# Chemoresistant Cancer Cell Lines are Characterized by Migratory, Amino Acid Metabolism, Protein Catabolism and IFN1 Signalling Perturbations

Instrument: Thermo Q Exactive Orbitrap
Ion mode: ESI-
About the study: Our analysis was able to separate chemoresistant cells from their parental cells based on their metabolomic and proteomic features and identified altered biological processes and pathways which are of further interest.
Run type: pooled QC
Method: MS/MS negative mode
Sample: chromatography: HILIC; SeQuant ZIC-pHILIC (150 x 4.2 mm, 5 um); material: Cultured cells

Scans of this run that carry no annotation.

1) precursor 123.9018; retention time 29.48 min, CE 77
123.9018  100; 61.9880  1; 85.1067  1; 51.0153  1

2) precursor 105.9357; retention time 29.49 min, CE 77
105.9358  100; 92.0669  1; 65.0142  1

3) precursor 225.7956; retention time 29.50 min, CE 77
125.8995  100; 123.9018  28; 127.8972  24; 83.0502  6; 225.7956  6;
81.0344  3

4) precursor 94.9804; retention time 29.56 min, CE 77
76.9699  100; 94.9804  47; 75.9621  6; 77.9694  6; 59.9670  3

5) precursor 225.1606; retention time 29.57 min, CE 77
125.8995  100; 123.9018  57; 127.8971  15; 83.0499  4

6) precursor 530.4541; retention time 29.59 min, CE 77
134.8651  100; 132.8677  69; 136.8625  30; 234.7604  6; 92.0651  5;
232.7630  4

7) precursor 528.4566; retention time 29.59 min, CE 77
132.8676  100; 134.8651  89; 136.8625  10; 92.0676  9; 232.7628  7;
230.7660  4

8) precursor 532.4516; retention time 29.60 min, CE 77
134.8651  100; 136.8626  46; 132.8677  44; 92.0692  9; 234.7612  7;
138.8591  5; 232.7628  5

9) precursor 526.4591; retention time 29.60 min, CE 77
132.8676  100; 134.8651  38; 92.0679  9; 230.7652  5; 232.7635  4

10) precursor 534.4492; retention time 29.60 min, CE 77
82.9540  100; 134.8652  61; 136.8625  48; 66.9591  22; 132.8679  19;
138.8598  4; 107.0362  3

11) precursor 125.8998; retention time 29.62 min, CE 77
125.8996  100; 57.9118  1; 58.0473  1

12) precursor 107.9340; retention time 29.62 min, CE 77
107.9340  100; 92.0686  3; 91.0067  3; 71.9343  2

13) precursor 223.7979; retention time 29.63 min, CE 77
123.9018  100; 125.8995  98; 223.7979  9; 83.0502  4; 134.8650  4;
92.0669  3

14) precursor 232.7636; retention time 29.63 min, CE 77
134.8651  100; 132.8676  69

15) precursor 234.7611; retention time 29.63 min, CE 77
134.8651  100; 136.8626  47; 132.8676  19

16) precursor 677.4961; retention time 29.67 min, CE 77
83.0503  100; 81.0346  75; 451.3312  68; 225.1616  55; 91.1193  47;
92.0675  45; 359.9927  45; 132.9722  44; 102.9265  38; 51.0398  36

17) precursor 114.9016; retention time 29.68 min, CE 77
114.9015  100; 88.6777  1; 60.0021  1

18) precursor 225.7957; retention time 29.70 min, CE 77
125.8995  100; 127.8971  30; 123.9018  25; 83.0500  6; 225.7957  5;
81.0345  3

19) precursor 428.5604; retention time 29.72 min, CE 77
132.8676  100; 134.8651  49; 92.0672  30; 186.1044  7; 94.9141  6;
72.0376  5

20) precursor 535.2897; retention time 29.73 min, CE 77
82.9539  100; 134.8652  68; 136.8625  63; 66.9591  23; 132.8674  15;
138.8599  9; 236.7600  4; 234.7619  3

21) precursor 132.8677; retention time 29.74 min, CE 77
132.8676  100; 99.0623  1

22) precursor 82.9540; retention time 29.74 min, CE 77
82.9540  100; 66.9591  30

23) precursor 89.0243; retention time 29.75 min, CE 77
89.0242  100; 71.0138  2

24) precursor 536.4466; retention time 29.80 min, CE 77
82.9540  100; 84.9510  39; 66.9591  21; 136.8623  20; 134.8653  16;
68.9562  8; 138.8603  4; 237.1105  4

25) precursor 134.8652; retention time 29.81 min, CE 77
134.8651  100; 134.8863  1

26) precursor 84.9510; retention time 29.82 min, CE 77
84.9510  100; 68.9562  30; 52.9610  1

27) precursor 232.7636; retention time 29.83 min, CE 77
134.8651  100; 132.8676  71

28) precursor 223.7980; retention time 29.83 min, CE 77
123.9018  100; 125.8996  100; 223.7980  7; 83.0501  5; 134.8645  4;
81.0345  3

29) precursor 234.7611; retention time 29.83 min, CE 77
134.8652  100; 136.8625  53; 132.8677  17

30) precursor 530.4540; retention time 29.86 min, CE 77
134.8652  100; 132.8676  71; 136.8626  28; 92.0672  9; 232.7633  6;
234.7605  5

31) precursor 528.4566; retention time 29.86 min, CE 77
132.8676  100; 134.8652  88; 136.8628  12; 232.7635  8; 92.0685  7;
230.7651  4

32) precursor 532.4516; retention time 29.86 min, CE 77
134.8651  100; 136.8626  52; 132.8676  44; 234.7605  8; 92.0697  6;
138.8598  4

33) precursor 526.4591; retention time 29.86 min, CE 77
132.8676  100; 134.8651  33; 92.0652  7; 230.7657  4; 232.7634  4;
92.0714  4

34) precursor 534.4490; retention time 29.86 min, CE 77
82.9540  100; 134.8652  44; 136.8625  42; 66.9591  23; 132.8678  12;
138.8600  7; 234.7603  4

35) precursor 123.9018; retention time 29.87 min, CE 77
123.9018  100

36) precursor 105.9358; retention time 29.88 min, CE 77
105.9358  100; 92.0687  1; 61.9872  1

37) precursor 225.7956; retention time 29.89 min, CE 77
125.8995  100; 127.8971  27; 123.9018  23; 83.0500  7; 225.7949  6

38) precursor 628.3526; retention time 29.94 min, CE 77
134.8651  100; 92.0673  93; 132.8678  87; 232.7640  25; 136.8622  18;
366.6763  15; 82.9967  15; 607.7619  15; 318.1115  14; 103.0347  13

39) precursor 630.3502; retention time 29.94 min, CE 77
134.8649  100; 132.8676  61; 136.8626  27; 232.7629  14; 418.4197  13;
300.3723  12; 553.7393  11; 220.8033  11; 367.8953  10

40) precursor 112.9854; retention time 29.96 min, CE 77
68.9956  100; 112.9854  4

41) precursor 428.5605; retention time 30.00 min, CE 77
132.8676  100; 134.8652  49; 260.7784  5; 242.0225  4; 210.0303  4;
129.1269  4; 61.9880  4; 54.0407  4; 52.0509  4; 67.0023  3

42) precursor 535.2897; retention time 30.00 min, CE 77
82.9540  100; 134.8651  50; 136.8626  45; 66.9591  23; 132.8677  14;
138.8597  7

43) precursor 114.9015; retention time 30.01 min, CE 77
114.9015  100; 82.0814  1; 84.9163  1

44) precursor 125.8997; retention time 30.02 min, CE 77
125.8995  100; 111.8495  1

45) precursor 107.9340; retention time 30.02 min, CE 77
107.9339  100; 92.0684  4; 67.6340  2; 101.5655  2; 53.7686  2;
52.1365  2; 54.9258  2; 74.8512  2; 73.8592  2

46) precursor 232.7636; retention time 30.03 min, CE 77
134.8652  100; 132.8676  74

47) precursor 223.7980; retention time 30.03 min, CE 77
123.9018  100; 125.8995  89; 223.7979  7; 83.0499  4

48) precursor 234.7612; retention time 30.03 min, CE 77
134.8652  100; 136.8626  49; 132.8676  18

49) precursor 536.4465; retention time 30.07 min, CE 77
82.9540  100; 84.9510  40; 66.9591  19; 136.8627  16; 134.8654  12;
68.9562  10; 92.0650  8; 138.8595  6; 92.0713  4; 132.8669  4

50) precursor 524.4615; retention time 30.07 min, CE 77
132.8676  100; 134.8649  11; 242.9169  5; 226.1799  5

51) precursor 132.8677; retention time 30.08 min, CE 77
132.8676  100

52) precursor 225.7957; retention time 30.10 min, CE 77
125.8996  100; 123.9018  26; 127.8971  25; 83.0500  6; 225.7956  5;
81.0343  4

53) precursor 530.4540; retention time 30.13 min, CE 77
134.8651  100; 132.8676  77; 136.8627  24; 232.7632  6; 234.7606  6;
92.0649  5

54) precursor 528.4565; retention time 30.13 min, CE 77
132.8676  100; 134.8651  84; 136.8625  11; 232.7634  7; 230.7657  4;
92.0641  3; 92.0704  3

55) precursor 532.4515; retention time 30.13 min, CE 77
134.8651  100; 136.8625  46; 132.8676  41; 234.7610  9; 92.0674  8;
232.7627  5; 138.8600  3; 236.7583  3

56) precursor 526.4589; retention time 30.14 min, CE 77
132.8676  100; 134.8651  35; 92.0673  7; 232.7635  5; 230.7658  4

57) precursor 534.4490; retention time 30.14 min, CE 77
82.9540  100; 134.8651  46; 136.8625  30; 66.9590  21; 132.8676  12;
138.8600  5; 236.7595  3

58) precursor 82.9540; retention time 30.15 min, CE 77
82.9540  100; 66.9591  29

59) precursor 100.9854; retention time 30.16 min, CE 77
56.9955  100; 60.9929  62; 92.0687  13; 80.0119  8

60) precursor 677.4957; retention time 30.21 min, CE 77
92.0644  100; 81.0345  87; 92.0705  66; 83.0501  65; 451.3290  41;
89.9315  36; 629.0961  34; 248.1011  33; 60.9535  33; 225.1618  32

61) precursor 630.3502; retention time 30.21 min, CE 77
134.8650  100; 92.0651  75; 132.8675  67; 136.8624  27; 92.0714  27;
232.7637  21; 572.8889  17; 78.9713  13; 70.9379  13

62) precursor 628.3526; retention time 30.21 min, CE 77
134.8651  100; 132.8674  82; 232.7650  30; 57.9404  12; 84.9369  12;
136.8632  12; 396.8548  11; 72.9870  11

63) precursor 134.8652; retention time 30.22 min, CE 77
134.8651  100; 69.9039  1

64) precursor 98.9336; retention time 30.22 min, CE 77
98.9336  100; 80.9231  9; 91.9391  2; 60.9929  1; 92.0669  1;
96.9179  1

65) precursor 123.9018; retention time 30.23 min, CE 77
123.9018  100; 82.9540  1; 92.0687  1; 101.0262  1; 63.0605  1;
61.9883  1

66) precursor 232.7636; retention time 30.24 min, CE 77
134.8652  100; 132.8676  80

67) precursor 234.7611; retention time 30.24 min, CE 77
134.8651  100; 136.8625  45; 132.8676  16

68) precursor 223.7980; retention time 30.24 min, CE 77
123.9018  100; 125.8996  90; 223.7975  7; 83.0500  4; 134.8654  4

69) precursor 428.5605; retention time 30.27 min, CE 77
132.8676  100; 134.8651  52; 92.0685  6; 208.9425  5; 173.9819  4;
92.9184  4; 59.0320  4

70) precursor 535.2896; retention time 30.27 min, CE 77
82.9540  100; 134.8651  40; 136.8625  35; 66.9590  23; 132.8673  10;
138.8593  6

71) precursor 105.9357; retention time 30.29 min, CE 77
105.9357  100

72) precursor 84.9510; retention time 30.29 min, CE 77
84.9510  100; 68.9561  32; 52.9611  1

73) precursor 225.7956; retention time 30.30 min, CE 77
125.8996  100; 123.9018  25; 127.8971  23; 83.0501  6; 225.7960  5;
81.0345  3

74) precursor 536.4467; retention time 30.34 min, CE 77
82.9540  100; 84.9510  37; 66.9591  20; 136.8624  18; 134.8652  15;
68.9561  10; 132.8674  3

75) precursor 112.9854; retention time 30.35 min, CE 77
68.9956  100

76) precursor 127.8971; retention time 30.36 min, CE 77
127.8971  100; 85.5929  4; 89.6594  3; 95.1400  3; 99.1843  3;
79.9577  3; 91.4022  3; 66.7414  3; 51.8157  3

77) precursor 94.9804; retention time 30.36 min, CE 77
76.9699  100; 94.9804  47; 75.9621  6; 77.9694  5

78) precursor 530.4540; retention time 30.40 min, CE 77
134.8651  100; 132.8676  74; 136.8627  25; 232.7632  6; 234.7618  5;
92.0703  5; 92.0640  3

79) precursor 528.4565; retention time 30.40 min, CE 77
132.8676  100; 134.8652  83; 232.7632  10; 136.8625  10; 92.0660  5

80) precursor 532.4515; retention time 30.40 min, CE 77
134.8651  100; 136.8625  46; 132.8676  46; 138.8600  7; 92.0662  7;
234.7610  5; 232.7629  4; 236.7579  3

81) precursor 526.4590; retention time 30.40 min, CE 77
132.8676  100; 134.8651  35; 92.0675  7; 230.7653  5; 232.7635  4

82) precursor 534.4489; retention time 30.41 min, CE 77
82.9540  100; 134.8651  42; 136.8626  32; 66.9591  21; 132.8676  12;
138.8596  5

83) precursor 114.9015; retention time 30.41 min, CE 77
114.9015  100; 69.9821  1

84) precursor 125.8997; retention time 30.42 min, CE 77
125.8996  100; 74.9760  1; 91.0757  1

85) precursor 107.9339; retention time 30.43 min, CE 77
107.9339  100; 92.0681  5; 59.1015  2; 97.8803  2; 54.5891  2;
100.2153  2

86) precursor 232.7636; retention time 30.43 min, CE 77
134.8652  100; 132.8676  70; 92.0682  3

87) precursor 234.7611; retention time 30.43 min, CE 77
134.8651  100; 136.8625  49; 132.8676  18

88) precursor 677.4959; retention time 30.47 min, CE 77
92.0691  100; 81.0344  34; 83.0500  28; 382.7188  20

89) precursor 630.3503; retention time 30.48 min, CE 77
134.8653  100; 92.0685  66; 132.8676  58; 136.8631  26; 234.7601  14;
232.7631  13; 532.8010  11; 100.0423  11; 100.9006  10; 502.4764  10

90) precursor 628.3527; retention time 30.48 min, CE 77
134.8652  100; 132.8676  84; 92.0703  34; 92.0643  25; 556.2748  15;
136.8627  14; 429.1683  13; 301.1979  13; 586.7919  13; 292.3351  13

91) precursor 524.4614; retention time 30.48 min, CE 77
132.8677  100; 230.7660  7; 134.8654  6; 362.9862  4; 97.1167  4;
62.0869  3; 58.9453  3

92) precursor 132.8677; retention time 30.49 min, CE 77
132.8676  100; 92.0668  1

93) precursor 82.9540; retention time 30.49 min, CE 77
82.9540  100; 66.9591  28

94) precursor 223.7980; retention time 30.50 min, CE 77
123.9018  100; 125.8995  93; 83.0502  8; 223.7975  5; 134.8652  4

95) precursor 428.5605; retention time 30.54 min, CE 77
132.8676  100; 134.8652  51; 396.7596  5; 84.9473  5; 276.8503  5;
92.0665  4

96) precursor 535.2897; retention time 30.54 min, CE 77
82.9540  100; 134.8651  38; 136.8625  36; 66.9591  21; 132.8676  10;
92.0673  7; 138.8598  7; 84.9510  3

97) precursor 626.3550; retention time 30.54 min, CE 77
132.8676  100; 134.8652  74; 92.0690  58; 54.9395  12; 132.0250  11;
364.8831  11

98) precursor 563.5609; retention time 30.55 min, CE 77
92.0658  100; 114.9361  97; 116.9345  42; 496.1670  22; 453.9693  21;
60.9605  20; 64.8900  19

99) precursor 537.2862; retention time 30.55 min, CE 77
84.9510  100; 82.9540  54; 136.8626  38; 68.9561  26; 134.8649  25;
66.9591  14; 92.0642  11; 138.8598  10; 92.0705  9; 132.8675  6

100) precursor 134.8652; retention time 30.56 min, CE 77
134.8652  100; 57.9452  1
